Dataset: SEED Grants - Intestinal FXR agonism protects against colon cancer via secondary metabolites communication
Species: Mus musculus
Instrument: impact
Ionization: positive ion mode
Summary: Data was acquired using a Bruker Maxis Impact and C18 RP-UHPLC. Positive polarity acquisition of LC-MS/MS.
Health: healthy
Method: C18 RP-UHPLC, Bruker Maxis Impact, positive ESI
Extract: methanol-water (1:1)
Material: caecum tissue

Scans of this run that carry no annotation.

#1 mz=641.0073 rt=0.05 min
103.0051 18
277.9423 20
335.0069 20
337.1957 19
398.0297 19
422.8511 20
433.8093 26
450.8730 19
457.9829 19
518.0026 25
524.9550 22
533.0854 19
602.0168 100
603.0198 19

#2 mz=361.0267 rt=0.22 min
110.0720 14
150.0669 8
191.0769 100
200.0387 9
214.0033 30
214.0713 8
216.0735 7
227.0970 7
237.0459 9
239.0685 10
245.1135 10
283.9681 8
291.1552 12
359.1768 8

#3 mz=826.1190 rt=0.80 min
146.0593 2
188.0704 29
189.0744 3
205.0972 8
540.0063 2
622.0287 100
623.0308 12

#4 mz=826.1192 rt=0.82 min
188.0707 30
189.0736 4
205.0967 8
622.0295 100
623.0316 14

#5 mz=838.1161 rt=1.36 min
144.0814 8
217.0963 16
218.1018 4
230.0398 4
461.5424 2
622.0295 100
623.0353 13
624.0402 4

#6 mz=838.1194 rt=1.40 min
144.0802 13
144.1094 2
145.0813 2
217.0960 20
622.0283 100
623.0349 10
624.0265 2

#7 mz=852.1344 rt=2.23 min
138.0630 7
158.0955 21
163.0919 8
168.0814 13
188.0715 6
214.0876 49
218.0719 6
231.1114 100
232.1145 20
288.1570 6
410.1229 6
622.0342 70
623.0394 18
742.8851 7

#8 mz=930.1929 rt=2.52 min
204.0836 6
259.0898 4
309.1688 86
310.1684 20
331.2020 5
510.2260 4
530.2164 4
560.1639 4
604.1967 4
644.0123 100
645.0122 7
646.1036 6
729.4080 5
731.6443 5

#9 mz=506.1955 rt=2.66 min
119.0751 11
120.0794 12
136.0752 22
252.1007 11
254.1161 29
269.1284 62
298.1098 23
315.1331 100
316.1346 32
433.1762 11
461.1718 19
478.1996 15
479.2066 11
489.1648 12

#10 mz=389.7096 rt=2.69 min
110.0708 10
121.0631 17
130.0673 13
149.0091 11
162.0505 12
167.0207 12
187.0037 13
200.0727 14
205.0180 41
223.0275 22
241.0393 100
259.0493 21
263.1357 11
297.0605 17

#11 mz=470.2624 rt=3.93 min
110.0725 5
126.0907 6
130.0932 6
156.0789 5
166.0864 15
180.1006 8
285.1600 8
344.1718 6
345.1805 100
346.1860 6
375.1164 4
377.1337 5
468.3176 8
470.2650 19

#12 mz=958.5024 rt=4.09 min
136.0770 10
147.1113 8
187.1077 100
209.0920 12
258.1512 11
298.1405 9
456.2508 13
463.1782 11
464.1977 7
555.3132 8
656.3322 7
876.5468 7
882.5107 7
958.4902 8
